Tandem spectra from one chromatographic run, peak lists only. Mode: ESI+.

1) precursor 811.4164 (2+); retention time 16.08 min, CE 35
666.4050 9
680.3734 46
722.9760 11
736.9470 100
788.3156 13
788.9702 6
1066.4448 6
1164.5242 8
1165.5128 12
1222.5503 6

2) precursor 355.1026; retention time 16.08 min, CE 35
145.1183 4
163.0602 100
268.2545 6
309.8600 9
325.3253 2
337.2529 6
345.7863 2

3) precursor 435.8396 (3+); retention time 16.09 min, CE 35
350.0845 12
352.9541 6
367.9919 5
387.2668 9
392.9430 100
411.0994 18
451.3271 5
515.6246 11
524.2197 11
588.9568 9

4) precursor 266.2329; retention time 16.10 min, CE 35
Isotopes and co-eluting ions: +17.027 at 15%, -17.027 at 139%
166.1116 7
167.0810 7
174.1884 7
201.9726 54
222.2189 7
237.9471 100
239.0004 7
248.1807 18
249.1262 24
258.3057 6

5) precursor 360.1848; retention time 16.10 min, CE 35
185.1697 3
221.1344 3
306.1599 11
324.1272 20
342.1490 100

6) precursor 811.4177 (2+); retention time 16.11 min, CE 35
666.5618 14
680.4182 48
722.8772 8
736.9376 100
788.3843 13
793.6988 6
1164.4762 8
1165.5740 13
1166.5350 6
1222.4993 6

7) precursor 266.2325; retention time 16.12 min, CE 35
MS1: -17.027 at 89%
166.0306 16
167.0730 7
174.0260 13
202.0648 47
222.2519 16
238.0670 100
248.1644 19
249.1019 11
257.0747 22
258.3230 17

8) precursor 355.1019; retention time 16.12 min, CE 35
145.1258 4
163.1352 100
268.1831 4
310.0366 9
337.1418 8
346.0171 4

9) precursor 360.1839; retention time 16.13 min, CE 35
203.1611 4
221.1528 6
289.2187 2
306.1205 13
324.1556 22
342.1062 100

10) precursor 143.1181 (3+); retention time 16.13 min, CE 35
71.1282 3
97.1066 9
100.1542 3
102.0544 56
107.1494 3
115.1418 6
120.0764 3
122.5820 12
125.0141 100
134.1356 4

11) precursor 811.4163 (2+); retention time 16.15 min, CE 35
666.3892 16
680.3370 65
722.8447 11
736.3493 13
736.9778 100
737.8892 7
788.4738 21
1066.4928 8
1165.5012 18
1222.4928 7

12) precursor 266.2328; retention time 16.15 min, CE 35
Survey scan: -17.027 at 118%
165.9711 12
167.0153 13
174.1268 10
202.0526 70
222.1134 22
237.9111 100
238.9792 7
248.1136 26
249.0448 26
258.2614 13

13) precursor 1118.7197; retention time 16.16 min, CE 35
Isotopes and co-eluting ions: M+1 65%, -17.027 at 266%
784.2235 46
795.3176 100
1083.1182 18

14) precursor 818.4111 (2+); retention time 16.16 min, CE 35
679.7635 45
680.4368 27
736.2447 46
736.8609 33
777.7650 47
786.5345 100
801.1165 19
1065.4801 23
1164.5549 41
1165.4780 19

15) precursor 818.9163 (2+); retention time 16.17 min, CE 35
666.0856 29
680.1382 100
736.3353 81
736.9716 53
778.2277 53
786.3956 91
787.0687 96
1065.4460 32
1164.4640 57
1165.6174 35

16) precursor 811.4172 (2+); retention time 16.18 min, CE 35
666.3088 14
680.2519 43
680.9827 12
722.8254 12
736.9265 100
788.3110 14
789.0428 8
793.6718 8
1164.5430 8
1165.5323 14

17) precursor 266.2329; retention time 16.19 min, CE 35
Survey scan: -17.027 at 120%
166.1170 8
173.9477 6
202.0303 44
222.2323 16
230.1639 6
237.9723 100
248.0788 29
249.2113 7
251.0421 6
258.3156 6

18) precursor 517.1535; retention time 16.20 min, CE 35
163.1510 100
325.0664 47
388.1004 15
447.0049 18
468.4848 16
472.1802 14
481.1321 32
498.4818 23
499.3669 32
502.2136 18

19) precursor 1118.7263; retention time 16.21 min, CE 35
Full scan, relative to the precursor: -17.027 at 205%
647.3918 28
661.2936 47
907.3362 11
1090.5590 100

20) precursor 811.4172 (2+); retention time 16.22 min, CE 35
666.2253 14
680.2433 48
681.0138 20
722.8336 14
736.7733 100
737.5947 43
788.5208 23
793.6673 9
1164.6083 10
1165.5156 22

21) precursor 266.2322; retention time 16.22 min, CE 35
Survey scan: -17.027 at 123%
120.0781 6
165.9929 8
167.1591 6
195.1596 6
201.9911 47
230.0884 17
237.9478 100
248.0943 65
249.1532 13
258.1645 10

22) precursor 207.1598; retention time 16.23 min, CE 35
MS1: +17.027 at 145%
89.1088 20
133.0969 51
145.1300 36
147.1742 4
151.0586 100
175.0537 3
179.1797 4
189.0764 11

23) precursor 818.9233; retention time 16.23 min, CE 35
666.6105 13
680.0281 47
736.3183 42
736.9359 37
744.5211 17
777.8223 42
778.6475 20
786.6312 100
787.4719 17
801.1050 17

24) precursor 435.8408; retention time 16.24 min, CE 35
130.0991 3
257.1954 4
387.2904 7
392.8986 100
410.4146 4
411.0415 17
414.8974 5

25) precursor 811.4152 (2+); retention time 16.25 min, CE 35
666.4458 12
680.2497 44
680.9656 13
722.8079 10
736.9167 100
788.3351 12
789.0007 8
793.5756 7
1165.6033 16
1222.5746 8

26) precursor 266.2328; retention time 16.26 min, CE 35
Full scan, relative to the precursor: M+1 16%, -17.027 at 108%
120.0828 11
166.0962 5
174.1247 6
202.0431 25
222.2510 12
230.1679 15
238.0540 42
248.1307 100
249.1584 15
258.3057 8

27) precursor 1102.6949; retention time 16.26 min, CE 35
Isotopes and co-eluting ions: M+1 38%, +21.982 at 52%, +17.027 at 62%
485.2689 11
486.3294 14
608.0564 11
647.4123 17
648.3550 25
665.2517 54
666.2203 100
892.4150 13
1044.3146 27
1084.5247 39

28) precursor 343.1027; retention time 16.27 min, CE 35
163.1799 13
181.0771 26
274.2160 3
275.1650 2
319.9067 6
325.3066 12
334.0667 100
334.6822 10

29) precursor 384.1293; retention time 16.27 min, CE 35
294.2506 12
302.1129 11
303.2948 11
315.0016 11
316.0332 79
319.8188 19
323.2061 19
339.1359 14
366.3179 91
375.3245 100

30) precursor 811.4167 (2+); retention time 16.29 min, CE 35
666.4710 14
679.8160 11
680.5418 50
722.9988 17
736.8226 100
737.5452 26
788.5763 21
793.6751 9
1164.4856 8
1165.5269 20

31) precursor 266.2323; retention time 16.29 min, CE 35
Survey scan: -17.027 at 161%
120.0425 14
166.0063 7
174.0139 8
202.0322 33
230.1118 23
237.9943 58
248.0864 100
249.0092 9
257.1008 57
257.7724 30

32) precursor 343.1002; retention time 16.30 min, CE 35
162.9857 5
181.0699 6
274.1165 3
311.1393 2
319.8496 4
325.1375 10
334.1473 100

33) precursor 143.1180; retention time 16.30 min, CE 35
71.0084 5
83.1026 2
97.1028 8
99.0013 2
102.0008 51
115.1055 3
120.1201 4
125.0301 100

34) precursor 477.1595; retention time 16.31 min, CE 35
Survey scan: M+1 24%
314.1371 37
315.1866 100
316.1888 9
328.1011 8
343.0522 13
348.1112 8
433.2947 21
441.0667 19
459.3377 34
468.0867 12

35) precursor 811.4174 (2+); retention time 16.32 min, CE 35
666.3674 10
680.3763 66
723.0389 15
736.7828 100
737.4701 33
788.5201 25
793.8138 8
1066.4724 8
1164.4756 9
1165.4851 19

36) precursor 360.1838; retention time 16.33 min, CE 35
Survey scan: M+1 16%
185.1996 5
203.1676 4
217.1724 2
221.1848 4
306.1606 14
324.0782 15
342.1519 100

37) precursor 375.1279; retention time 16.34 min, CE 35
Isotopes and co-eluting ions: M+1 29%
137.1200 28
213.0483 73
282.2469 24
292.8642 33
307.9800 100
308.7977 16
311.2418 13
357.2285 33
358.1092 35
365.7297 14

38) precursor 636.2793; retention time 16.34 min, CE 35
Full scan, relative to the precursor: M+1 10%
283.1960 7
336.2244 3
499.1030 3
618.2621 100

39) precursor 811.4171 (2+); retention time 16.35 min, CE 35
666.2380 8
680.2493 43
681.0232 13
722.7769 10
736.8117 100
737.5616 26
788.5674 24
793.6656 9
1164.5223 9
1165.5255 15

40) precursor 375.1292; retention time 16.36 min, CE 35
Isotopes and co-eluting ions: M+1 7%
138.1243 7
210.1857 9
213.0425 23
239.0583 7
272.3394 14
308.0905 100
327.8831 7
347.2263 13
357.2776 15
358.4003 10

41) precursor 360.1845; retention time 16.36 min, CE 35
185.2000 4
221.1388 5
288.9906 3
306.1006 12
307.0184 2
324.0887 15
342.1594 100

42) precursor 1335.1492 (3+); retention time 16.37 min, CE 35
1160.5913 100
1231.6846 96
1247.0371 72
1258.5367 67
1261.7092 74
1268.0331 72
1274.0361 61
1314.5815 83
1428.8289 61
1832.2532 73

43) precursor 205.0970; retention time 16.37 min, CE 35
188.0834 100

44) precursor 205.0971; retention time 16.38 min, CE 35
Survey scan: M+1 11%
188.1074 100

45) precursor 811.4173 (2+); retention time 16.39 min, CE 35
666.5907 11
680.3029 42
681.0269 9
722.8581 17
736.8849 100
788.5757 20
793.6859 10
1164.4602 8
1165.5548 15
1222.4749 8

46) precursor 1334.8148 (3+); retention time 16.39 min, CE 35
1225.2747 62
1257.3573 45
1275.5767 42
1280.4928 96
1288.2777 49
1291.3193 62
1292.6348 100
1317.5066 46
1479.9333 32
1819.1588 49

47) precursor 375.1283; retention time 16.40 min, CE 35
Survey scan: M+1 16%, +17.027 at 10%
210.0643 19
213.1958 12
239.1891 15
308.1052 60
310.1696 22
329.1268 17
347.3556 11
357.2776 100
358.4015 51
360.3818 12

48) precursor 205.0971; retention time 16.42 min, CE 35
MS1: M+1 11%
188.1242 100

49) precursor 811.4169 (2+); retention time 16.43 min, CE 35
666.1658 13
680.2344 53
680.9477 15
722.7616 12
736.7649 100
737.4898 35
788.5119 27
793.9952 10
1164.4221 9
1165.5048 17

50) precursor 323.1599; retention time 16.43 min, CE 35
129.0791 3
145.0710 3
177.1019 100
260.0540 15
277.0552 3
305.1147 10

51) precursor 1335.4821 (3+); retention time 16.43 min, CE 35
1210.9171 88
1249.4708 94
1285.7478 71
1288.2104 73
1296.9510 100
1309.0588 68
1437.5956 65
1588.9199 64
1615.3197 80
1823.6593 87

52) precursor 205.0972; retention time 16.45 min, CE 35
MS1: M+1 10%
188.1349 100

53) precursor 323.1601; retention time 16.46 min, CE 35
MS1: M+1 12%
129.0965 2
145.0682 4
147.1201 3
177.0860 100
259.9138 15
277.0760 3
305.0767 10

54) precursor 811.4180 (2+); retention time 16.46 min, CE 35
666.2307 10
680.3014 56
681.0549 13
722.7848 13
736.7482 100
737.4975 37
788.3586 17
788.9623 11
1164.5396 9
1165.5469 17

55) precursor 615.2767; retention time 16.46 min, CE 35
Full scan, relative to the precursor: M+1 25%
188.1842 44
205.0884 100
597.3626 4

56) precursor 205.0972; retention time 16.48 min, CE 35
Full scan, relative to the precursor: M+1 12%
188.0473 100

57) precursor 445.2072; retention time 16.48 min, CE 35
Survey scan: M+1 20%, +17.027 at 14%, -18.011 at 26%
144.1259 40
271.3097 32
288.0453 81
289.0549 100
306.0140 60
307.0372 89
427.0274 49
427.7126 26
436.3529 73
437.1208 25

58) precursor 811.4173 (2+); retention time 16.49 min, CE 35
666.5203 9
680.3682 44
722.9861 15
736.9308 100
788.4661 18
793.6536 8
1164.6442 7
1165.5442 14
1166.5300 5
1222.4926 7

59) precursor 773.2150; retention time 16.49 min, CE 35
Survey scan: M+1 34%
303.1899 32
344.9286 3
413.2140 3
449.0783 8
465.0909 100
489.2391 4
593.2122 3
610.8774 38
626.9976 41
755.2668 5

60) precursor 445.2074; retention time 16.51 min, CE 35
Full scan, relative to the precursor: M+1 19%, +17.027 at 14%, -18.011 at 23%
145.1230 22
230.8219 11
271.1428 15
288.0034 67
289.1122 70
306.0193 67
307.1167 100
419.4661 26
427.2987 19
436.0051 27

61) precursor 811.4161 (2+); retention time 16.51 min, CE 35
666.3731 16
679.8058 13
680.4534 53
722.9417 17
736.7997 100
737.5192 24
788.5058 24
793.6017 11
1164.5969 12
1165.6021 20

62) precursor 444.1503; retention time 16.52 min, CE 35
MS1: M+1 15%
144.0264 20
162.1179 3
270.1246 18
288.0020 68
306.1024 100
426.1238 9
435.1626 2

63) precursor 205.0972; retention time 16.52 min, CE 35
188.0992 100

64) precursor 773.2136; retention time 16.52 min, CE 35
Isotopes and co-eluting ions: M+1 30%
303.2126 38
413.0937 10
465.1257 98
471.1605 5
482.9746 6
610.9589 28
626.9430 100
692.4023 5
731.8933 5
758.5179 9

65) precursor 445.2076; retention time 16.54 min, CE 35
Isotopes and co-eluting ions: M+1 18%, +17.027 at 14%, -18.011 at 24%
270.0728 23
271.1510 35
287.9745 52
289.0127 100
306.0298 69
307.0804 96
363.0319 17
401.2750 18
427.1232 64
435.9275 83

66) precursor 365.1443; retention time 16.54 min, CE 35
117.1155 13
171.1298 15
187.1236 12
189.1462 60
215.1300 55
231.0813 30
233.0121 100
250.8966 20
311.0415 9
329.1101 8

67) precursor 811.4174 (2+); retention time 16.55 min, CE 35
666.5292 15
680.2440 55
680.9677 17
722.8463 12
736.7698 100
737.4596 31
788.5352 22
793.5672 9
1164.5016 9
1165.5028 18

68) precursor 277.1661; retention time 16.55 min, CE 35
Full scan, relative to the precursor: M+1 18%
114.1381 19
115.1275 9
147.0413 4
217.1622 17
218.1430 5
235.1957 5
260.1268 100

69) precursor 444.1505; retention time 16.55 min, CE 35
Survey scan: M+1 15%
144.0936 13
264.0176 3
270.1419 15
280.7545 3
282.0836 9
288.0792 66
298.1537 7
306.0093 100
426.2858 16
435.2574 5

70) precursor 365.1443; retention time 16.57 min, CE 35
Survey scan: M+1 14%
117.1581 12
159.1547 8
171.1497 14
187.1233 10
189.1085 69
214.9776 57
231.0788 27
233.0454 100
250.9173 23
329.0789 12

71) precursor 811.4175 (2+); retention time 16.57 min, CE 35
666.2946 11
680.2503 49
680.9970 13
722.9545 14
736.8105 100
737.5618 22
788.2957 19
793.6873 10
1164.6721 9
1165.5505 15

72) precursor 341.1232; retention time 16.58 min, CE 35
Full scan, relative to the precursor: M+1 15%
147.1042 21
163.1261 2
179.1580 100
186.1734 7
208.9884 2
295.1447 3
300.1125 4
305.0892 8
322.9910 33
331.9615 10

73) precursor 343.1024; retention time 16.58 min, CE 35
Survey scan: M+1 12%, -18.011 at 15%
133.1109 3
163.1437 39
165.1413 6
181.1503 10
275.1198 6
306.9783 3
316.0263 3
324.9756 100
326.0936 3
333.9990 18

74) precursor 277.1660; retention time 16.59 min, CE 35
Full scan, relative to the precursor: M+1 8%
114.1051 18
115.1508 7
147.1514 4
217.1157 16
218.2094 4
235.2209 4
260.1079 100

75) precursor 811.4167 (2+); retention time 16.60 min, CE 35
666.1291 11
680.2632 47
681.0574 9
722.7720 10
736.9188 100
788.2688 10
788.9495 9
793.6539 8
1164.5256 7
1165.4619 16

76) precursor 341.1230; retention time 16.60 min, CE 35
147.1096 24
163.1180 7
179.1078 100
191.0832 3
279.1487 3
296.0413 4
305.2388 6
323.0517 25
332.0764 5
332.7989 4

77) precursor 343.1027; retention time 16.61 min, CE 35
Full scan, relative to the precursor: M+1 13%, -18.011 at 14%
133.1209 2
163.1582 31
165.1143 6
181.0466 10
275.1385 5
312.3400 3
325.1112 100
334.2575 60

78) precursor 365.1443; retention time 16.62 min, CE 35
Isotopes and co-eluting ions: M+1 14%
116.9660 9
141.1095 10
171.0677 16
189.2267 68
215.0503 62
231.0247 27
233.0323 100
250.9548 18
328.3962 8
347.3182 16

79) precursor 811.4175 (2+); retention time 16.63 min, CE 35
666.2106 10
680.2932 47
680.9327 14
722.7944 13
736.7458 100
737.5422 27
788.4951 18
793.8561 8
1164.6825 10
1165.5464 18

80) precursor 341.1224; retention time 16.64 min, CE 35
147.1225 26
163.0996 27
179.1664 100
186.1738 16
251.0750 14
281.0416 13
292.3608 17
323.1793 38
324.9538 22
332.2789 25

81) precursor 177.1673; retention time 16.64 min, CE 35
133.1698 7
145.1272 4
146.1938 3
151.1040 100
159.0710 2
160.2049 9

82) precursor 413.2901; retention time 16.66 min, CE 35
163.1193 100
207.1937 31
237.0215 55
279.1736 15
293.2016 18
344.1400 16
344.9529 14
377.1785 15
395.2123 42
396.1776 15

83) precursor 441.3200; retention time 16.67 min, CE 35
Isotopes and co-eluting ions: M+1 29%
207.2000 23
235.2660 25
350.2711 21
397.4215 78
398.3595 100
405.1309 23
413.4147 27
415.9447 23
423.2447 79
431.9668 54

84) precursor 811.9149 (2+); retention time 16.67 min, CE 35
666.7269 9
680.6564 46
681.3497 11
723.2114 10
737.1180 100
737.9701 23
788.9448 25
794.1456 13
1165.4988 11
1166.4133 14

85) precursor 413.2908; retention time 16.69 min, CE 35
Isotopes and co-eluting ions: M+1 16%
163.0421 100
207.1751 38
215.0710 8
237.0890 55
251.2340 9
292.9393 15
326.6763 6
344.1497 15
344.9034 24
395.1469 15

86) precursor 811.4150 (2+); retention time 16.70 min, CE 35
666.5380 13
680.2267 50
680.9867 14
722.8004 11
736.7657 100
737.4787 31
788.5027 27
793.9514 9
1165.5107 20
1222.4875 9

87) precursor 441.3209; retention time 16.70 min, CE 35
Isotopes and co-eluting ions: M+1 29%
207.2169 48
358.9374 15
373.2971 14
392.0188 21
397.1672 44
397.8723 65
415.3505 13
416.1865 19
423.2237 100
424.1620 15

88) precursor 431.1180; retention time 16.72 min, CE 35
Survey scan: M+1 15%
163.1742 53
254.8917 41
299.1669 5
321.0861 14
339.1028 83
342.0643 6
394.9671 8
406.3525 10
412.9222 100
421.8541 9

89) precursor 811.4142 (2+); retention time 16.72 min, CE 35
666.2108 12
680.2270 63
680.9918 19
722.7756 12
736.7817 100
737.4718 34
788.3061 15
788.9679 10
1164.5372 12
1165.4624 19

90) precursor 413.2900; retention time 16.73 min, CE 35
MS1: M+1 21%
145.0512 8
163.0178 100
237.0546 33
251.0031 6
293.1716 11
321.0960 14
344.2582 6
345.0075 18
395.1039 29
404.0914 8

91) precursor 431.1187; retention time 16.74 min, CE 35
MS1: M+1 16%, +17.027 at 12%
163.1449 46
227.2815 5
255.0396 62
321.2184 19
339.1289 68
400.3153 5
408.9470 4
412.2499 14
412.9532 100
421.6633 7

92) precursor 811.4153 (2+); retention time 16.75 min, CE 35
666.1047 11
680.2520 60
681.0169 12
722.7780 15
736.7532 100
737.4525 31
788.3494 20
793.6742 10
1066.4547 10
1165.5056 20

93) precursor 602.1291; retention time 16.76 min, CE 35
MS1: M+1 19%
207.1814 4
235.9815 4
264.0955 75
322.1458 5
339.0048 10
370.0327 19
393.0779 21
468.0193 16
473.1244 100
527.1768 42

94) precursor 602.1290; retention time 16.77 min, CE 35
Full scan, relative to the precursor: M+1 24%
207.1463 4
236.1008 5
264.0375 90
322.1418 5
338.9880 11
370.1031 19
393.0541 22
468.1429 13
473.0588 100
527.0717 40

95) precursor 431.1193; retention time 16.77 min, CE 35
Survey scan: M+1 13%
163.1188 35
205.2080 8
254.9017 35
320.9860 9
339.1177 38
372.7678 7
385.1049 7
395.0955 9
412.9566 100
421.8852 15

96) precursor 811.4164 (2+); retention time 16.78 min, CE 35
666.1641 17
680.2538 48
680.9557 16
722.7748 11
736.7839 100
737.4819 31
788.5215 21
793.7422 10
1164.5015 10
1165.5244 22

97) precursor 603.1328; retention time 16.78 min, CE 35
264.0564 46
265.1018 47
340.0283 8
371.1450 15
393.0646 9
394.0383 21
469.0879 10
473.0926 36
474.0687 100
528.0909 45

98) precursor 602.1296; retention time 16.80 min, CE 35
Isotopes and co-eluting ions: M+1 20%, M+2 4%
236.0869 5
264.0244 80
321.9228 4
338.9979 10
369.9939 17
393.1308 26
468.0231 13
473.0499 100
527.1071 36
584.1349 4

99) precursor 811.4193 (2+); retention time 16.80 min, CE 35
666.2523 10
680.2324 40
680.9917 12
722.8522 10
728.1934 7
736.9466 100
788.5068 19
793.6194 7
1165.5072 13
1222.5264 7

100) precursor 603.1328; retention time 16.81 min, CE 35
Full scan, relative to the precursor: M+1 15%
264.0162 50
265.0261 50
370.0823 7
371.1250 15
392.9801 8
393.9945 17
469.1462 15
473.0682 28
474.0672 100
528.0775 43

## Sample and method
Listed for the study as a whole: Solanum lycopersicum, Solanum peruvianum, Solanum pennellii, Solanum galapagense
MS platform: LTQ-FT (Thermo Fisher Scientific)
Sample: tissue: fruit; organism: Solanum peruvianum; cultivar: LA3858
Project: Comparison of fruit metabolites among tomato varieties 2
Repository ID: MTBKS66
